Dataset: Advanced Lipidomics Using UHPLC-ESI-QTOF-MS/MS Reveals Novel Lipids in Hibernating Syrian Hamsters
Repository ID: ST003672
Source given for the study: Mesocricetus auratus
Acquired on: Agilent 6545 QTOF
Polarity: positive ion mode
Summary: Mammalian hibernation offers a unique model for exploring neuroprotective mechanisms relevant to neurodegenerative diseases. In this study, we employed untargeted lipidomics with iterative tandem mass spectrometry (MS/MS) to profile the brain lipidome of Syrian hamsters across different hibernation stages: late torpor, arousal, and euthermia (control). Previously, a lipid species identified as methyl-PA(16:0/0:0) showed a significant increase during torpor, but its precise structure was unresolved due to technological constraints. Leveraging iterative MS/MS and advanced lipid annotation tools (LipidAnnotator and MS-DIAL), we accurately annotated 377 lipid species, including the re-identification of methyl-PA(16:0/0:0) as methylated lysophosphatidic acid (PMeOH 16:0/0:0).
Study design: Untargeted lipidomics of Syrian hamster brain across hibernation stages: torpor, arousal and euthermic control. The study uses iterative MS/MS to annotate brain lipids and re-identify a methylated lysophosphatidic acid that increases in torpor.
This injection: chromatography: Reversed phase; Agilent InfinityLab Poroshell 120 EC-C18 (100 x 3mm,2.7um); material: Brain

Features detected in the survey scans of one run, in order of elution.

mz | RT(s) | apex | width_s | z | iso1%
321.244 | 72 | 6.2e2 | 7 | - | -
426.341 | 72 | 7.5e2 | 4 | - | -
447.301 | 72 | 6.0e2 | 5 | - | -
545.380 | 72 | 4.7e2 | 7 | - | -
388.258 | 72 | 4.4e2 | 5 | - | -
508.372 | 72 | 4.3e2 | 6 | - | -
487.283 | 72 | 4.4e2 | 3 | - | -
458.350 | 72 | 4.3e2 | 10 | - | -
491.334 | 73 | 5.5e2 | 13 | - | -
576.326 | 73 | 4.3e2 | 4 | - | -
317.209 | 73 | 1.2e3 | 10 | - | -
358.293 | 73 | 1.2e3 | 4 | - | -
112.096 | 73 | 4.8e2 | 5 | - | -
237.222 | 73 | 4.7e2 | 2 | - | -
457.325 | 73 | 4.7e2 | 32 | - | -
555.349 | 73 | 1.2e3 | 10 | 1 | 29
331.191 | 73 | 5.7e2 | 7 | - | -
543.364 | 73 | 4.7e2 | 10 | - | -
516.369 | 73 | 4.6e2 | 4 | - | -
433.284 | 73 | 4.5e2 | 8 | - | -
373.304 | 73 | 4.4e2 | 4 | - | -
534.280 | 74 | 7.5e2 | 8 | - | -
414.321 | 74 | 4.6e2 | 5 | - | -
496.303 | 74 | 1.9e3 | 5 | 1 | 37
518.285 | 74 | 1.0e3 | 4 | 1 | 48
296.230 | 74 | 7.5e2 | 5 | - | -
516.269 | 74 | 5.1e2 | 5 | - | -
389.300 | 74 | 4.4e2 | 4 | - | -
343.296 | 75 | 1.3e3 | 5 | - | -
305.303 | 75 | 4.9e2 | 43 | - | -
354.283 | 75 | 7.0e2 | 10 | - | -
298.273 | 75 | 6.2e2 | 3 | - | -
321.240 | 76 | 1.1e3 | 5 | 1 | 29
329.269 | 76 | 5.8e2 | 8 | - | -
183.139 | 76 | 4.7e2 | 4 | - | -
388.394 | 76 | 4.5e2 | 24 | - | -
342.299 | 76 | 7.2e2 | 5 | - | -
523.373 | 76 | 4.5e2 | 7 | - | -
223.064 | 77 | 1.1e3 | 2 | - | -
425.301 | 77 | 7.3e2 | 21 | - | -
343.222 | 77 | 7.1e2 | 3 | - | -
395.295 | 77 | 4.5e2 | 6 | - | -
327.253 | 78 | 8.9e2 | 7 | - | -
300.201 | 78 | 4.7e2 | 12 | - | -
504.363 | 78 | 4.4e2 | 13 | - | -
370.278 | 78 | 9.1e2 | 8 | - | -
230.248 | 78 | 6.5e2 | 4 | - | -
287.207 | 78 | 5.7e2 | 36 | - | -
428.383 | 79 | 6.5e2 | 7 | - | -
294.206 | 79 | 8.4e2 | 8 | - | -
279.093 | 79 | 4.5e2 | 14 | - | -
169.123 | 79 | 6.0e2 | 3 | - | -
101.107 | 79 | 5.0e2 | 5 | - | -
137.046 | 79 | 4.2e2 | 5 | - | -
221.117 | 80 | 5.7e2 | 5 | - | -
524.335 | 80 | 5.3e2 | 7 | - | -
416.347 | 80 | 7.7e2 | 15 | - | -
471.311 | 80 | 4.3e2 | 1 | - | -
507.377 | 80 | 7.7e2 | 10 | 1 | 45
413.252 | 81 | 8.7e2 | 3 | - | -
176.138 | 81 | 5.0e2 | 13 | - | -
540.446 | 81 | 4.9e2 | 39 | - | -
324.290 | 81 | 7.6e2 | 5 | - | -
337.234 | 81 | 5.3e2 | 10 | - | -
429.227 | 81 | 5.0e2 | 2 | - | -
100.076 | 81 | 4.4e2 | 7 | - | -
505.380 | 81 | 4.8e2 | 4 | - | -
400.352 | 82 | 1.5e3 | 4 | - | -
401.350 | 82 | 8.8e2 | 5 | - | -
399.319 | 82 | 7.4e2 | 16 | - | -
444.379 | 82 | 6.4e2 | 10 | - | -
321.241 | 82 | 9.9e2 | 5 | - | -
401.301 | 82 | 4.5e2 | 9 | - | -
281.246 | 83 | 1.2e3 | 3 | 1 | 24
298.273 | 83 | 7.0e2 | 3 | - | -
343.222 | 83 | 5.6e2 | 5 | - | -
342.299 | 83 | 6.0e2 | 5 | - | -
393.272 | 83 | 6.0e2 | 8 | - | -
397.307 | 83 | 5.6e2 | 17 | - | -
473.372 | 83 | 5.4e2 | 3 | - | -
353.209 | 84 | 8.8e2 | 12 | - | -
399.323 | 84 | 8.1e2 | 10 | - | -
377.279 | 84 | 8.0e2 | 5 | - | -
516.368 | 84 | 8.6e2 | 3 | - | -
566.381 | 84 | 4.7e2 | 10 | - | -
489.368 | 85 | 1.2e3 | 4 | - | -
316.235 | 85 | 5.4e2 | 7 | - | -
545.378 | 85 | 4.8e2 | 3 | - | -
341.286 | 85 | 4.4e2 | 4 | - | -
403.317 | 85 | 1.6e3 | 8 | 1 | 29
427.316 | 85 | 1.3e3 | 13 | - | -
383.219 | 85 | 9.9e2 | 6 | - | -
432.281 | 85 | 5.5e2 | 49 | - | -
505.384 | 86 | 4.8e2 | 4 | - | -
352.254 | 86 | 4.3e2 | 6 | - | -
387.321 | 86 | 1.3e3 | 8 | 1 | 42
367.224 | 86 | 7.8e2 | 6 | - | -
408.368 | 86 | 4.6e2 | 9 | - | -
267.232 | 86 | 4.5e2 | 5 | - | -
243.211 | 87 | 6.3e2 | 7 | - | -
